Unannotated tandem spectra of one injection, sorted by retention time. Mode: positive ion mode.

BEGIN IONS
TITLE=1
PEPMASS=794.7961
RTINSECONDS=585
312.0003 21
382.1078 26
383.0524 8
394.9651 100
395.9796 29
595.2975 26
596.2975 10
612.2907 9
613.2823 52
614.2393 9
614.4031 10
657.3283 7
676.2729 22
759.3984 9
775.4011 37
776.0394 13
776.4180 37
777.4008 28
END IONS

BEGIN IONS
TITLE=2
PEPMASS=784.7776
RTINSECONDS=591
364.0217 13
623.3435 13
624.3087 13
683.1674 19
691.2095 19
724.2679 20
747.3480 31
749.3373 29
751.2314 18
752.3100 14
764.3590 19
765.3038 100
765.6560 13
766.3650 64
767.0712 18
767.3478 81
767.5958 13
768.3709 32
END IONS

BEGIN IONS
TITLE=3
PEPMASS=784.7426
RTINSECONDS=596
369.9300 29
398.0443 14
465.0074 14
514.1454 26
700.1960 19
727.4013 17
749.3655 15
750.9413 17
751.3765 20
752.3345 26
753.3237 16
764.3427 19
764.6165 13
765.2142 25
765.4274 50
766.3879 93
767.3898 100
768.2493 16
END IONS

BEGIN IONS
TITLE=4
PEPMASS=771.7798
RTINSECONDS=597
271.1212 10
315.0202 9
331.0290 11
419.0130 25
463.0245 9
479.0782 20
507.0821 41
508.1462 19
523.1802 26
551.1953 24
645.3739 20
646.2460 9
685.3104 100
686.3633 41
687.4037 10
752.3065 11
753.4251 27
754.2949 9
END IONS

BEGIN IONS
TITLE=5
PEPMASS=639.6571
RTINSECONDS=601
198.9563 11
256.9964 12
271.0429 20
286.9726 35
301.0222 14
346.9274 21
375.0833 59
390.8200 12
419.0406 34
420.0500 14
501.0416 51
502.0502 25
513.0613 68
553.1039 100
554.1115 32
568.2568 12
620.3174 32
621.2712 27
END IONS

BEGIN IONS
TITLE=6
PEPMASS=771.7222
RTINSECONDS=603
355.8974 18
418.9756 27
489.4233 17
497.9906 17
507.1357 59
645.2202 35
646.2816 16
685.2921 91
686.3282 24
687.1467 17
704.2649 19
719.2096 24
740.2106 17
752.2834 68
752.4857 22
753.4396 78
754.4169 100
755.4801 23
END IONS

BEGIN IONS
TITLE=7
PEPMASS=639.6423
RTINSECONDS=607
286.9549 21
315.0428 13
346.8738 19
375.0167 16
390.9837 30
406.2735 21
418.9628 29
420.0240 19
458.2112 19
501.0519 30
502.0672 32
513.0768 54
514.1197 26
553.1888 100
606.2833 13
620.2223 25
621.2740 48
622.3251 15
END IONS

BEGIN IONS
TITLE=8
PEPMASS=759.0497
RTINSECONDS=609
341.0859 26
350.0475 22
449.9705 20
477.2416 22
502.2949 33
522.2582 18
575.4060 23
581.3970 19
591.3341 32
593.0884 28
712.1243 34
721.3579 41
723.4862 21
739.3862 54
740.3000 34
741.4089 100
741.6329 26
742.4932 88
END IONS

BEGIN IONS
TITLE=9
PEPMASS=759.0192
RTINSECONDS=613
301.0551 34
380.1631 27
503.2324 25
643.1892 32
674.9144 26
678.1160 27
721.3911 38
723.4040 28
725.4083 33
728.4545 64
739.3947 96
740.2272 67
740.5192 75
741.3486 38
741.6273 41
742.3843 100
748.8035 27
757.2167 27
END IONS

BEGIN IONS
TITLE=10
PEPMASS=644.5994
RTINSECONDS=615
234.0217 23
332.1779 12
407.9284 13
459.0441 100
460.0298 12
469.0533 14
547.7121 11
554.0227 20
574.1155 12
608.3353 15
610.0895 12
611.1594 13
611.9592 12
625.1161 11
626.1293 22
626.4142 11
627.2197 27
628.2419 14
END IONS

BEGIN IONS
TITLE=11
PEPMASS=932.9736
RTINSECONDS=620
378.1039 12
396.0840 42
397.0922 9
519.1305 15
705.3985 20
706.3413 8
715.3587 24
716.4146 14
732.9807 6
733.3672 29
734.3620 17
751.3510 34
752.3769 17
896.5597 27
897.5190 18
914.4497 100
915.4294 55
916.4487 12
END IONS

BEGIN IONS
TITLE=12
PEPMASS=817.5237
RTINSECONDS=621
396.0788 5
402.0739 6
535.1855 5
536.2546 6
537.2650 6
682.3813 4
700.4476 24
701.4616 8
761.5328 4
762.5686 4
779.4772 20
780.4856 11
781.5285 23
782.5433 10
797.5237 81
798.5163 49
799.4966 100
800.4930 41
END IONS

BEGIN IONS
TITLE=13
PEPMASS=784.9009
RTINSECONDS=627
357.1505 15
369.9527 28
388.0530 15
414.0909 18
502.1782 21
510.1692 25
689.8657 22
747.4525 32
747.6426 15
749.2097 15
764.4422 28
765.4774 100
766.5272 47
767.2391 20
767.4627 49
768.4452 40
782.3611 16
782.7487 26
END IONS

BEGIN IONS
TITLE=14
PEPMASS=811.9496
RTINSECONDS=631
396.0725 9
398.0615 6
400.0602 13
436.0110 6
657.2927 5
658.3083 4
678.3888 7
696.4077 26
715.3818 5
765.3926 4
775.4330 12
776.4254 6
777.4542 8
791.3674 3
792.4974 14
793.4580 100
794.4216 44
795.4653 29
END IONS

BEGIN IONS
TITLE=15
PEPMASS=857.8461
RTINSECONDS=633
418.0439 2
436.0891 4
444.1812 3
446.1661 16
678.4502 3
682.4113 10
700.4229 8
720.4925 8
722.3694 5
723.4492 4
740.4263 5
823.7139 2
837.5939 5
838.6898 4
839.6290 24
840.6104 12
841.5709 100
END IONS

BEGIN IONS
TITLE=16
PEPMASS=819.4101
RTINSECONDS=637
396.1242 3
398.1505 5
404.1828 4
640.3537 3
700.3552 4
702.4218 23
703.4018 6
765.5511 15
766.5544 14
781.5156 13
782.5161 6
783.5466 51
784.5547 32
799.5878 98
800.5159 36
800.6744 4
801.5120 100
802.4750 43
END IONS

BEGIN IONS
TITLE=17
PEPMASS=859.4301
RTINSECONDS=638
418.0585 4
443.0316 5
444.1110 9
446.1905 17
447.1610 4
682.4662 5
683.4385 4
698.4080 6
699.4932 4
700.4398 9
720.4762 7
722.4559 5
838.6412 4
839.6381 81
840.5936 33
841.5859 100
842.5558 49
843.5869 10
END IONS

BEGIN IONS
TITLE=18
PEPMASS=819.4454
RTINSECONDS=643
396.1100 4
398.1414 5
404.1762 9
685.3990 4
700.5210 5
702.4688 13
703.4277 7
765.5464 6
766.5740 5
781.5959 10
782.6024 8
783.5632 24
784.5421 17
798.6949 5
799.6643 85
800.6249 36
801.5195 100
802.5105 31
END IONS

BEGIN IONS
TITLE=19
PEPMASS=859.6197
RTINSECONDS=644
438.1812 10
446.2050 11
506.1763 4
698.4873 7
720.4518 4
722.4703 7
723.4280 4
724.4392 11
725.4620 5
740.5087 11
741.4673 4
742.5439 4
823.5807 5
839.7098 35
840.6523 22
841.5825 100
842.5485 56
843.5545 13
END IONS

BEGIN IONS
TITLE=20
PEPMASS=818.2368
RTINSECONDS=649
398.0714 2
406.0925 2
682.3806 2
684.4116 3
700.4730 3
701.4316 2
702.4870 6
765.5646 3
781.5425 11
782.4841 6
783.5497 13
797.8183 3
798.7587 5
799.5450 100
800.5092 55
801.4882 29
END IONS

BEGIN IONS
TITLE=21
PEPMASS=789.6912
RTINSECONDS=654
271.0669 3
337.0656 3
376.0659 3
395.9227 3
406.0660 100
407.0721 26
440.9611 3
591.2065 5
732.3881 3
735.3571 3
752.3795 4
753.4344 7
754.5157 6
770.4190 20
771.4490 44
772.4749 23
773.4703 8
774.2444 3
END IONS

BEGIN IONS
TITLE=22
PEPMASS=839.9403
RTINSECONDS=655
404.1608 37
405.1715 13
406.1774 9
426.1577 22
428.1491 10
436.0840 13
456.1636 8
704.4042 19
705.3999 11
706.4717 9
722.4249 68
723.3990 29
724.4212 30
819.5889 95
820.5284 71
821.5101 100
822.5372 37
823.5717 25
END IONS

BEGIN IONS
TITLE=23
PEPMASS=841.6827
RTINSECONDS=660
418.0610 10
428.1555 46
429.1366 13
436.0384 23
437.0809 6
702.4401 7
706.4234 24
707.4310 8
724.4424 81
725.4241 39
726.4683 10
798.5549 9
799.5529 5
813.5803 7
821.5331 5
823.5728 100
824.5328 43
825.5082 14
END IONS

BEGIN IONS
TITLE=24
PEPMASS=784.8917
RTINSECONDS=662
366.9727 17
387.2102 15
503.0521 26
504.1636 26
529.2151 16
577.3505 20
630.2877 17
655.8351 20
666.3714 18
720.2705 16
747.4229 18
750.2446 17
764.4467 34
765.1527 16
765.4721 100
766.5038 71
767.4113 34
768.4365 19
END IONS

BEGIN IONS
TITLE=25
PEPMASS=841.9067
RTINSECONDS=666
418.0297 9
428.1711 36
429.1489 10
436.0670 15
656.4048 14
657.4190 7
706.4241 35
707.4169 16
708.4434 5
722.5083 5
724.4380 95
725.4116 44
726.4124 8
821.6087 13
822.5878 7
823.5729 100
824.5286 59
825.5294 17
END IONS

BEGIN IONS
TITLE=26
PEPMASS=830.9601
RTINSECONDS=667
302.0736 8
380.0495 12
398.0822 34
399.0870 8
414.0922 23
416.0601 28
418.0722 14
715.4375 13
733.3715 28
734.3004 9
793.5009 32
794.4332 22
795.5236 10
810.5318 14
811.4832 100
812.4386 45
813.4990 39
814.4996 11
END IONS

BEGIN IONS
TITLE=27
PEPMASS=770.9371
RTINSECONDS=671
298.1146 3
368.1153 100
369.0851 13
384.1030 6
385.1491 3
386.0907 55
387.1282 7
END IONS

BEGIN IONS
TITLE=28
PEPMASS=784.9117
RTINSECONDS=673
274.0781 15
398.0448 70
399.0463 38
447.0311 16
522.2714 15
551.1156 14
692.3697 28
700.3726 18
701.1859 16
747.3630 14
764.4539 100
765.4075 50
766.4213 31
766.5771 14
767.5367 37
780.4431 20
781.4225 31
782.4540 35
END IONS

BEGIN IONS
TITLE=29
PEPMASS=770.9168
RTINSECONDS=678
368.1036 100
369.0975 14
384.0581 11
385.1173 4
386.0948 51
387.1190 13
522.0844 3
552.2093 4
688.3595 3
717.3506 6
727.3031 4
735.4533 6
739.3180 5
751.3911 15
752.4359 9
753.1581 9
753.4803 11
769.3660 7
END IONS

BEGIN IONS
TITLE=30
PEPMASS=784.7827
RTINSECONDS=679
384.1898 20
447.0143 23
503.1020 84
504.0559 21
597.3376 23
682.2007 16
699.3243 22
700.1661 18
722.2867 20
739.3526 21
763.4781 30
764.4812 55
765.4063 31
766.4985 44
767.4644 26
779.4793 34
781.4304 100
782.4828 54
END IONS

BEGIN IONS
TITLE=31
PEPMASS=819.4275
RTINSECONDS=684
271.0329 13
406.1167 33
407.1050 9
418.0664 5
436.0245 9
654.4148 6
680.4238 10
776.4924 7
777.5394 4
781.4800 7
782.6400 5
791.5560 8
792.5651 7
799.6301 56
800.6040 30
801.5281 100
802.5027 42
803.4391 9
END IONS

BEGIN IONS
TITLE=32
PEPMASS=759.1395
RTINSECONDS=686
418.1468 38
478.1063 46
496.0579 59
502.2362 56
547.1526 71
658.4213 48
669.2813 61
674.8856 38
675.9288 56
689.4817 56
717.3030 55
718.3972 39
727.3429 42
739.3158 79
740.3654 41
741.4544 76
742.3730 40
757.4424 100
END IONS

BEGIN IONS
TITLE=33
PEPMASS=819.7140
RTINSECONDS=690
271.0347 8
404.0770 6
406.1288 26
407.1246 6
418.0796 6
436.0426 15
654.4473 5
680.3663 7
702.4939 5
781.4906 5
782.5415 5
783.5441 6
791.5035 5
799.5686 57
800.5471 34
801.5142 100
802.4916 50
803.4865 11
END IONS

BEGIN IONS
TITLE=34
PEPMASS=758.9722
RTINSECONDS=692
285.1297 27
339.7094 15
391.1981 13
403.9434 22
404.9778 13
417.9929 13
502.1938 13
547.1205 23
548.2821 12
698.4907 15
711.2678 11
738.4888 42
740.5636 13
741.3465 19
742.4078 13
743.4521 100
749.4363 11
757.4104 18
END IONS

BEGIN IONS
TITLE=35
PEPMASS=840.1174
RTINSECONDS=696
423.1394 6
424.1000 5
428.1680 45
429.1482 9
434.0613 18
434.9874 4
559.3354 10
560.2979 6
698.4006 4
722.4424 100
723.3812 40
724.4147 25
796.4999 5
819.5436 9
820.5159 5
821.5479 12
823.5677 7
835.5117 7
END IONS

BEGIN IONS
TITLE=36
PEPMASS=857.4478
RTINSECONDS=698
327.0702 8
418.0502 12
444.1429 7
504.1629 30
505.1534 10
696.4506 17
697.4581 9
718.4941 16
719.4185 7
722.4069 23
723.4351 10
738.4493 6
740.4778 23
741.4653 9
837.5490 9
839.5759 100
840.5410 44
841.5321 13
END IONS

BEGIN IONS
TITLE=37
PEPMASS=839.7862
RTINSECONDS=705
380.0476 27
423.1629 31
424.1185 21
426.1515 18
428.1586 23
436.0636 17
559.2950 41
698.4261 23
722.4095 100
723.4224 47
724.4061 42
804.5675 24
809.5232 37
819.5197 50
820.5239 32
821.5209 25
822.4858 66
823.5363 25
END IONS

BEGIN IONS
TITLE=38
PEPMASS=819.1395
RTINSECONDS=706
404.1044 9
406.1153 23
408.1490 47
418.0925 12
420.0549 8
424.0628 7
436.0382 27
680.4552 13
682.4255 11
778.5294 11
781.5344 8
793.5400 17
798.5456 16
799.5226 60
800.5154 29
801.5542 87
802.5085 34
803.4945 100
END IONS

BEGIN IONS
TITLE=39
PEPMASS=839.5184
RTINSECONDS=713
424.1384 8
426.1525 12
428.1417 9
436.1459 6
438.0988 7
682.4426 9
698.4678 7
722.4191 100
723.4005 48
724.4284 24
809.5255 9
819.5082 27
820.5151 19
821.5259 24
822.4801 14
823.5049 18
833.5034 12
834.5537 11
END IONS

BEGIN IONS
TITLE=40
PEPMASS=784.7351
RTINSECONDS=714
501.1628 26
502.1704 56
504.1409 26
721.4659 35
722.4931 30
746.5267 42
747.3573 39
749.5416 34
763.4339 63
764.5070 58
765.5294 75
766.4238 100
767.4648 83
779.3844 40
780.5499 32
781.4494 28
781.9378 42
782.5301 27
END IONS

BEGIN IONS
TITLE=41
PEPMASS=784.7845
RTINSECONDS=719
501.2892 21
502.1684 46
527.2549 29
528.3344 28
557.2316 21
598.2981 24
599.4235 25
625.4729 23
626.3307 21
700.4465 22
763.4695 51
764.3350 33
765.4880 100
766.4305 60
767.3019 45
779.4339 49
780.4254 30
781.5037 22
END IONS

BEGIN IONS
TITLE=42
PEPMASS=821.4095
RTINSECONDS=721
406.1870 13
408.1294 45
409.1266 12
410.1423 38
418.0163 12
436.0439 31
640.3901 12
682.3901 10
684.4572 12
780.5398 13
793.5265 10
795.5795 12
801.5493 62
802.5837 43
803.5328 100
804.4876 45
805.5195 73
818.4921 13
END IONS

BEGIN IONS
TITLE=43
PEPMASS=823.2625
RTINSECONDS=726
410.2084 13
420.1074 19
426.1622 38
427.1326 7
436.0835 7
658.4581 7
680.4272 8
706.4341 100
707.3994 39
708.4661 10
780.5714 8
795.5287 8
802.5454 15
803.5530 20
804.5558 12
805.5430 31
806.5498 15
819.5572 10
END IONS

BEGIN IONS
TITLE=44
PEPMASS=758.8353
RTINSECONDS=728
283.1241 100
284.1394 28
342.9253 28
463.9634 25
480.1757 25
501.0793 28
502.2034 33
504.1947 24
575.2539 24
617.2565 30
671.5147 28
675.1438 26
726.6441 30
738.4973 56
739.4686 23
741.3961 27
742.2164 25
756.5734 40
END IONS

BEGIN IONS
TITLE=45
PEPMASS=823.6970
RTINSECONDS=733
410.1436 19
420.0468 37
426.1417 92
427.1293 18
640.3934 19
682.4025 30
706.4251 100
707.4420 45
708.3760 24
722.3710 21
780.5462 17
795.5795 22
802.5634 22
803.5342 67
804.5190 39
805.5355 52
806.4863 23
820.5511 17
END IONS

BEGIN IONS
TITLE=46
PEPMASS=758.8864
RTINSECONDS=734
401.0276 42
436.1071 100
437.0396 26
478.1220 22
496.0201 22
502.1016 23
599.4419 22
601.4207 32
671.3736 22
672.5408 62
676.3915 24
691.3395 21
712.5864 23
724.3491 23
739.3697 78
740.4117 43
741.4550 25
755.5129 31
END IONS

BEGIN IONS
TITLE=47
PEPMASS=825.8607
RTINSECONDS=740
420.0581 33
421.0741 11
428.1241 92
429.1393 19
658.4442 6
660.4263 15
661.4744 9
682.4157 10
689.4692 7
708.4148 100
709.4025 52
710.3937 12
782.5366 15
783.5965 9
797.5829 19
798.5645 7
807.5699 10
808.4752 7
END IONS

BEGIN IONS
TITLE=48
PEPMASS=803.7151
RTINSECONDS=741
380.1646 10
398.1707 5
638.4254 3
646.4836 3
647.4120 3
649.4776 5
650.4655 3
667.4233 6
668.4024 9
686.4155 8
749.5278 3
750.5204 4
767.5883 18
768.5481 11
783.6107 11
784.6992 5
785.5820 100
786.5095 53
END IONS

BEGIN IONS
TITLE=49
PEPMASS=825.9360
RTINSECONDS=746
420.0852 31
421.0898 9
428.1629 69
429.1101 17
660.4415 9
682.4243 11
706.4477 11
708.3926 100
709.4492 39
710.4436 12
782.4998 9
797.5823 15
798.5739 9
805.5438 21
806.6200 11
807.5621 15
808.5833 9
820.5670 8
END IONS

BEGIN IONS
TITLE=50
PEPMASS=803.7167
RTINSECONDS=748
398.0840 12
406.0972 35
408.0937 23
420.0681 43
545.2268 14
638.4055 18
640.4452 12
664.3981 83
686.4491 49
687.4754 19
767.5497 24
768.5866 13
775.5101 14
783.5353 37
784.4923 21
785.5397 100
786.5496 52
787.5074 15
END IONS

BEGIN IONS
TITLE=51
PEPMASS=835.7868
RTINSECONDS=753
420.0637 100
421.0840 31
436.1578 31
438.0946 93
439.0926 22
670.3712 35
696.4633 17
706.4725 18
722.4089 16
737.4024 23
790.5190 18
792.4958 29
793.5013 18
807.5181 54
808.5579 32
817.4605 39
818.4525 22
833.5392 22
END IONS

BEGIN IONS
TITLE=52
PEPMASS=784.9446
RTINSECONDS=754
439.2319 21
501.2100 46
527.2344 41
528.1449 21
597.3796 28
599.4828 32
682.3401 21
700.4208 22
722.4061 47
763.4513 54
764.5998 92
765.5151 100
766.4606 34
767.4839 51
779.5389 82
780.5583 94
781.5487 38
782.5156 43
END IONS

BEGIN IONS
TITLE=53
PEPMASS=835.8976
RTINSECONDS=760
420.0770 100
421.0622 27
422.1472 37
434.0454 35
436.1107 42
438.1084 82
654.4089 77
698.4428 28
711.4739 30
737.4579 33
807.4435 38
815.4468 66
816.5442 45
817.4761 74
818.4833 34
819.5359 54
831.5648 29
833.5619 67
END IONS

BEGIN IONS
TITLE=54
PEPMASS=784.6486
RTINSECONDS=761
380.0973 20
381.1727 7
398.1078 7
598.4269 7
624.3698 6
625.3312 8
627.3218 10
645.3497 16
646.3607 7
745.4838 15
746.5449 8
763.5224 100
764.5140 71
765.4846 27
766.5328 8
779.5052 60
780.5172 25
781.5593 17
END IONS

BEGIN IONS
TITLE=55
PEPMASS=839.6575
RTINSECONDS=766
316.9778 4
406.1114 13
407.1081 4
420.0575 4
438.0893 6
456.1119 18
457.1146 6
658.4149 100
659.3961 50
660.3740 10
700.4073 12
701.4521 4
722.3441 4
803.5112 4
820.5468 4
821.5323 20
822.5178 9
823.5298 3
END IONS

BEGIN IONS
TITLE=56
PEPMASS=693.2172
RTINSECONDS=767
382.1507 10
443.1118 10
462.0687 10
551.4252 21
552.4224 13
561.2094 9
579.1412 37
579.7449 12
580.1201 52
580.7511 10
581.1295 17
610.5563 12
611.2095 30
612.1954 100
613.0789 18
613.2701 17
614.2639 11
623.5421 9
END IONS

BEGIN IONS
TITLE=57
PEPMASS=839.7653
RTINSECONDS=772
380.0963 18
406.1104 17
423.0995 34
424.1191 17
438.0841 15
456.1064 23
658.4174 100
659.3750 57
680.4252 21
724.3931 34
819.4938 20
820.4374 21
821.5477 37
823.5606 14
833.5657 32
834.5714 20
835.5278 21
837.5850 27
END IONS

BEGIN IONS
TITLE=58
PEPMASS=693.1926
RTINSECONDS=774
413.2718 19
436.9793 24
550.4002 20
551.3234 28
551.5986 30
552.2626 22
553.4352 38
581.1794 26
612.2072 100
619.1783 21
623.3031 26
656.3886 21
658.4920 29
673.5735 20
675.6897 21
683.8663 43
691.3521 82
691.6300 25
END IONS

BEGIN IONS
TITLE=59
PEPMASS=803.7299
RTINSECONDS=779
404.0385 19
406.1142 22
408.1056 100
420.0966 40
640.3870 25
664.4229 26
666.3601 10
669.3633 10
686.4060 9
762.5367 24
768.5274 9
777.5220 39
783.5051 19
784.6093 16
785.5421 35
786.4628 37
787.6002 17
801.4628 12
END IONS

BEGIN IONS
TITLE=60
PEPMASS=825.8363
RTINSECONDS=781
406.0903 11
420.0696 20
422.1027 10
428.1725 22
440.1175 18
541.2845 19
543.3210 11
684.4249 13
706.4663 28
707.4230 17
708.4509 100
709.4468 45
710.4210 13
793.5430 55
794.5108 25
805.5145 15
806.5593 14
807.4273 11
END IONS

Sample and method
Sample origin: Fungi
Instrument: amaZon X
Preparation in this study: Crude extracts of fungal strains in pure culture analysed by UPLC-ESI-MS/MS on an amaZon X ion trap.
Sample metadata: setting: root endosphere isolate; method: UPLC-ESI-MS/MS, amaZon X; material: crude extract of pure fungal culture
Study: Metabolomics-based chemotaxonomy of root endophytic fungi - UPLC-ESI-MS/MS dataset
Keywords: Endophytes, Fungi
